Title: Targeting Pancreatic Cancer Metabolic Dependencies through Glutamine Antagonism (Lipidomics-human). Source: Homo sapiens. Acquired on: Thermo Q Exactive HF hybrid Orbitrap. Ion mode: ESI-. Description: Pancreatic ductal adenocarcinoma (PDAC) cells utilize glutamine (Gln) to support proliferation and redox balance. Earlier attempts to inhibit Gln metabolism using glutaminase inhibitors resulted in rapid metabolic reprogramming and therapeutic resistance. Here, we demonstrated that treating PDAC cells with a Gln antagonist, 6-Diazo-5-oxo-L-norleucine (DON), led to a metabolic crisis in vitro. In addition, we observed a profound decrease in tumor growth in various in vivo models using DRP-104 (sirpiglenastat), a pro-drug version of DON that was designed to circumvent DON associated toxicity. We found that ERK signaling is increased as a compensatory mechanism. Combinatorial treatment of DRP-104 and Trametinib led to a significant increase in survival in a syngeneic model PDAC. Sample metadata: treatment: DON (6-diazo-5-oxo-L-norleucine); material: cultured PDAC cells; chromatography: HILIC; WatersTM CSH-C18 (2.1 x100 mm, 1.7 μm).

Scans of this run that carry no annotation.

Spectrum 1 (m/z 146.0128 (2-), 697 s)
77.7347 2
77.7429 3
77.7693 3
102.0548 100
121.4762 3
121.4934 3
121.5154 5
128.0340 41

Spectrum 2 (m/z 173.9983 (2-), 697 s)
58.0286 30
59.0126 16
70.0285 2
71.0126 7
88.0392 100
96.9918 4
112.0392 7
114.0184 20
115.0024 17
130.0498 34
156.0291 7

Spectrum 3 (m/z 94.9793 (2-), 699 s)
76.9689 100
94.9794 35

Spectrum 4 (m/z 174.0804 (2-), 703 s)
58.0286 30
59.0126 15
70.0286 2
71.0126 7
77.7424 2
88.0392 100
96.9919 3
112.0393 7
114.0184 18
115.0024 15
121.4673 2
121.5167 3
130.0498 36
156.0290 7

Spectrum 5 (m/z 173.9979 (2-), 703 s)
58.0286 30
59.0126 14
70.0286 2
71.0126 7
88.0392 100
96.9918 4
112.0393 8
114.0184 20
115.0025 16
121.4694 3
121.5112 2
130.0498 31
132.0289 3
156.0293 7

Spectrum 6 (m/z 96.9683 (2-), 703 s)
77.7320 3
77.7443 6
77.7561 3
77.7656 5
77.7751 2
77.7800 2
78.9579 100
96.9682 12

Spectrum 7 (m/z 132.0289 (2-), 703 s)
71.0127 19
77.7350 14
77.7465 14
77.7673 22
77.7767 13
88.0392 100
115.0026 20
121.4521 11
121.4758 20
121.4884 12
121.4982 11
121.5156 24
121.5343 10
132.0289 26

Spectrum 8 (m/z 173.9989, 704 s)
58.0286 29
59.0126 14
70.0288 2
71.0127 6
88.0392 100
96.9918 3
112.0392 6
114.0185 18
115.0024 15
130.0498 34
156.0293 6

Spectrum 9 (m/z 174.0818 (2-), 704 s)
58.0286 29
59.0126 14
71.0127 7
77.7672 3
88.0392 100
96.9920 4
112.0391 6
114.0184 18
115.0025 15
121.4685 2
121.5153 3
130.0498 34
132.0289 2
156.0290 7

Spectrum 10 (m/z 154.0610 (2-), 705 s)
72.0078 8
77.7343 8
77.7435 11
77.7662 13
77.7789 10
93.0447 45
108.0555 7
110.0710 11
121.4533 7
121.4712 15
121.4912 9
121.5153 16
137.0347 28
154.0610 100

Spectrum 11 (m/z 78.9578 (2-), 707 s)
76.9789 1
78.9579 100
91.3439 1
96.9754 1

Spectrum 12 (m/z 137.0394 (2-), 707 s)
74.0225 15
77.7344 12
77.7418 10
77.7473 10
77.7659 20
77.7759 12
92.0463 100
119.0159 25
121.4531 11
121.4675 18
121.4940 16
121.5155 27
121.5345 13
137.0394 29

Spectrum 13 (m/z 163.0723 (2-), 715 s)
77.7333 11
77.7444 15
77.7630 7
77.7684 14
86.0444 7
100.0556 34
118.0792 7
121.4492 9
121.4712 18
121.4908 11
121.5070 6
121.5174 18
145.0486 25
163.0725 100

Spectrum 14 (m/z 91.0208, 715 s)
59.9659 11
74.9896 100
75.9612 3
77.7201 3
77.7303 3
77.7352 4
77.7453 8
77.7597 3
77.7680 7
77.7723 2
77.7754 4
77.7803 4
77.7882 3
91.0209 11

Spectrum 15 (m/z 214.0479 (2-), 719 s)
77.7450 5
77.7561 3
77.7645 8
77.7786 5
78.9579 100
121.4479 4
121.4696 9
121.4917 7
121.5080 3
121.5186 6
121.5345 4
140.0106 84
152.9946 20
214.0479 94

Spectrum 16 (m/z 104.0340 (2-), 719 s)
72.0079 48
74.0235 100
77.7337 11
77.7446 17
77.7555 9
77.7638 15
77.7694 9
77.7778 11
104.0341 35
121.4642 10
121.4748 12
121.4854 12
121.4966 13
121.5140 23

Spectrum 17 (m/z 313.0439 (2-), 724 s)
77.7361 3
77.7480 3
77.7695 4
77.7786 4
78.9579 73
96.9684 100
101.0343 3
121.4502 4
121.4730 7
121.4969 4
121.5169 6
138.9790 21
211.1446 3
313.0440 37

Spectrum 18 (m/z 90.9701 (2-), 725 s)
59.9661 14
74.9896 100
75.9610 8
77.7299 4
77.7350 3
77.7402 3
77.7455 7
77.7559 3
77.7631 4
77.7685 6
77.7722 3
90.9702 26
93.0001 64
93.4776 3

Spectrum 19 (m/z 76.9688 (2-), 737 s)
51.0749 1
56.2074 1
59.9660 4
67.5122 1
76.9688 100
86.8322 1
94.9794 25

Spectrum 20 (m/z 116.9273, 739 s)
73.0283 4
98.9706 2
99.9246 55
116.9271 100

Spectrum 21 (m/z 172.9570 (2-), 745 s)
76.9689 7
77.7348 3
77.7453 5
77.7678 5
77.7812 2
121.4759 5
121.4960 4
121.5108 3
121.5219 3
121.5360 2
154.9462 100
172.9570 10

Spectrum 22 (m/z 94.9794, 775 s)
76.9688 100
94.9794 34

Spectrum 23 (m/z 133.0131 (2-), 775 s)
71.0127 64
72.9920 17
77.7323 12
77.7463 20
77.7658 19
77.7768 13
89.0233 10
115.0024 100
121.4490 12
121.4765 15
121.4932 17
121.5149 26
121.5364 13
133.0128 28

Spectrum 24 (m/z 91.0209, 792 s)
59.9661 9
74.9895 100
75.9610 5
76.1396 2
77.7226 4
77.7355 5
77.7432 5
77.7567 3
77.7679 11
77.7719 3
77.7774 7
91.0209 12

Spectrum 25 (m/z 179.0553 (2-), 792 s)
71.0127 18
77.7327 13
77.7442 18
77.7674 21
77.7765 12
85.0280 15
87.0075 67
99.0076 14
117.0181 15
121.4685 23
121.4928 16
121.5114 17
161.0446 70
179.0552 100

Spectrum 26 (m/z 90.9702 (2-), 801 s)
59.9661 19
74.9896 100
75.9612 8
77.7237 3
77.7341 7
77.7446 9
77.7492 2
77.7601 3
77.7680 9
77.7725 3
77.7757 4
77.7809 3
90.9702 43
93.0001 66

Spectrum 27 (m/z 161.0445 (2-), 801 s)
59.0126 17
71.0125 12
77.7330 15
77.7438 24
77.7689 23
85.0283 25
87.0077 16
121.4483 14
121.4694 27
121.4908 20
121.5015 13
121.5184 26
125.0233 15
161.0443 100

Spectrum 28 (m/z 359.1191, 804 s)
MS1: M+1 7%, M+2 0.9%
77.7342 28
77.7418 26
77.7659 50
77.7706 19
77.7761 30
121.4221 17
121.4481 30
121.4630 19
121.4742 41
121.4898 27
121.5093 47
121.5289 29
179.0548 100
210.5514 48

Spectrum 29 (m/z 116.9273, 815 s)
78.8764 1
90.9695 2
99.9246 54
103.0664 2
113.0377 2
116.9271 100

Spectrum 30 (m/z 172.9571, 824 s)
76.9688 6
154.9462 100
172.9569 10
